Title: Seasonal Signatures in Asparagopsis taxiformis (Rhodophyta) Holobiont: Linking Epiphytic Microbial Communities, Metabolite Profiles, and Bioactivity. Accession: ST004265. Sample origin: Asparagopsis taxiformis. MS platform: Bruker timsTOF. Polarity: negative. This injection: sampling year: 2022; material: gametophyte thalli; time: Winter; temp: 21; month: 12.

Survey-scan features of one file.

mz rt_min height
703.237 7.68 3.7e3
380.318 7.68 3.1e3
507.109 7.68 1.7e3
267.233 7.70 3.0e3
919.508 7.70 2.6e3
665.355 7.70 1.9e3
471.757 7.72 1.8e3
469.285 7.74 3.9e3
569.066 7.76 3.8e3
395.281 7.76 2.2e3
332.175 7.76 1.8e3
289.010 7.81 4.1e3
889.494 7.81 2.3e3
325.275 7.81 2.1e3
263.166 7.83 3.0e3
425.156 7.83 2.5e3
453.187 7.83 1.6e3
811.433 7.85 2.8e3
599.344 7.87 2.8e3
539.323 7.87 2.2e3
696.933 7.89 4.2e3
439.307 7.89 3.4e3
759.400 7.89 3.4e3
603.340 7.89 2.7e3
391.250 7.90 3.8e3
539.359 7.90 2.0e3
625.012 7.90 1.9e3
144.965 7.90 1.6e3
629.007 7.90 1.4e3
415.322 7.93 4.3e3
627.008 7.93 2.0e3
813.455 7.93 1.6e3
519.034 7.95 2.3e3
442.214 7.97 3.8e3
521.032 7.97 3.3e3
253.093 8.00 3.1e3
367.163 8.00 1.7e3
655.004 8.02 4.3e3
527.300 8.02 4.1e3
660.995 8.02 4.0e3
383.175 8.02 3.4e3
289.218 8.05 2.6e3
395.281 8.07 2.7e3
583.513 8.07 2.5e3
625.321 8.07 2.1e3
411.140 8.10 4.1e3
443.302 8.10 3.5e3
323.260 8.10 2.7e3
967.404 8.10 2.3e3
485.773 8.10 2.2e3
969.409 8.10 1.9e3
661.381 8.12 2.6e3
393.265 8.12 2.6e3
637.337 8.14 3.4e3
797.459 8.14 3.1e3
869.473 8.14 2.7e3
619.370 8.14 2.1e3
803.444 8.16 3.3e3
265.218 8.16 2.8e3
1015.395 8.16 1.7e3
877.480 8.18 4.6e3
817.459 8.18 2.2e3
687.395 8.18 2.1e3
799.431 8.23 3.6e3
236.106 8.23 1.8e3
669.387 8.23 1.7e3
645.386 8.24 4.6e3
335.260 8.24 4.0e3
747.397 8.24 3.2e3
481.300 8.24 2.5e3
632.984 8.26 4.4e3
799.475 8.26 1.9e3
493.300 8.26 1.8e3
789.294 8.28 1.6e3
905.515 8.31 4.2e3
635.228 8.31 4.1e3
471.349 8.31 3.4e3
907.466 8.31 2.3e3
761.412 8.31 2.1e3
857.527 8.33 2.1e3
499.788 8.33 1.6e3
571.847 8.35 1.9e3
443.142 8.38 2.4e3
279.233 8.38 1.6e3
715.427 8.40 4.6e3
396.349 8.40 4.0e3
495.315 8.40 2.2e3
172.911 8.40 1.6e3
345.283 8.40 1.4e3
457.318 8.42 3.1e3
325.276 8.42 1.6e3
221.155 8.44 1.9e3
450.337 8.48 1.9e3
779.460 8.50 1.8e3
522.383 8.50 1.7e3
343.268 8.53 2.4e3
489.363 8.56 2.8e3
677.412 8.56 1.7e3
886.508 8.56 1.4e3
635.366 8.58 4.2e3
291.233 8.58 2.6e3
294.180 8.58 1.2e3
383.176 8.58 1.2e3
509.331 8.60 4.7e3
686.431 8.60 3.8e3
951.412 8.60 2.8e3
783.437 8.60 2.7e3
677.368 8.60 2.4e3
341.307 8.62 3.8e3
513.804 8.64 2.0e3
585.862 8.64 2.0e3
144.965 8.64 1.2e3
631.514 8.67 2.6e3
887.517 8.67 1.4e3
985.575 8.67 1.2e3
675.395 8.69 3.7e3
467.233 8.69 2.4e3
661.380 8.69 2.0e3
999.401 8.69 1.7e3
871.542 8.69 1.6e3
807.493 8.72 4.2e3
597.529 8.74 2.2e3
700.445 8.74 1.4e3
679.391 8.77 3.7e3
669.459 8.77 3.4e3
576.431 8.77 2.6e3
665.375 8.77 2.4e3
367.163 8.77 1.2e3
398.328 8.79 4.6e3
805.478 8.79 3.3e3
759.436 8.81 2.5e3
262.822 8.81 1.8e3
443.142 8.81 1.1e3
428.339 8.84 4.1e3
672.489 8.84 3.5e3
414.323 8.84 2.3e3
122.970 8.84 1.7e3
933.391 8.84 1.7e3
642.577 8.84 1.2e3
677.370 8.87 3.0e3
803.311 8.87 2.9e3
350.307 8.87 2.6e3
885.505 8.87 2.4e3
853.510 8.87 2.1e3
784.484 8.87 2.0e3
228.833 8.87 1.8e3
377.295 8.87 1.8e3
264.820 8.87 1.7e3
858.502 8.90 2.6e3
771.282 8.90 2.0e3
861.392 8.93 2.7e3
345.072 8.96 4.2e3
889.418 8.96 3.3e3
527.820 8.96 2.2e3
285.263 8.96 1.6e3
485.350 8.99 3.8e3
465.341 9.02 3.6e3
909.379 9.02 3.0e3
863.397 9.02 2.9e3
380.715 9.02 1.7e3
226.833 9.02 1.6e3
807.494 9.05 2.9e3
576.432 9.05 2.8e3
843.489 9.05 1.7e3
172.911 9.05 1.4e3
602.411 9.08 3.9e3
411.170 9.08 3.2e3
367.163 9.08 1.5e3
637.432 9.12 4.2e3
799.468 9.12 2.9e3
923.303 9.12 2.5e3
883.542 9.12 2.2e3
925.302 9.12 1.7e3
487.192 9.12 1.6e3
808.534 9.12 1.1e3
489.302 9.15 3.9e3
680.621 9.15 1.8e3
535.179 9.15 1.6e3
456.271 9.15 1.2e3
688.518 9.18 1.6e3
489.190 9.18 1.4e3
479.357 9.21 4.1e3
921.391 9.21 3.8e3
134.895 9.21 3.4e3
785.486 9.24 2.6e3
496.283 9.24 2.4e3
679.277 9.24 1.8e3
795.485 9.27 4.6e3
640.462 9.27 3.0e3
476.276 9.27 2.9e3
845.506 9.27 2.4e3
541.835 9.27 2.2e3
831.491 9.27 2.0e3
556.303 9.27 1.6e3
583.883 9.27 1.2e3
691.429 9.30 4.5e3
569.132 9.30 3.5e3
445.240 9.30 3.3e3
405.038 9.30 1.6e3
913.532 9.30 1.2e3
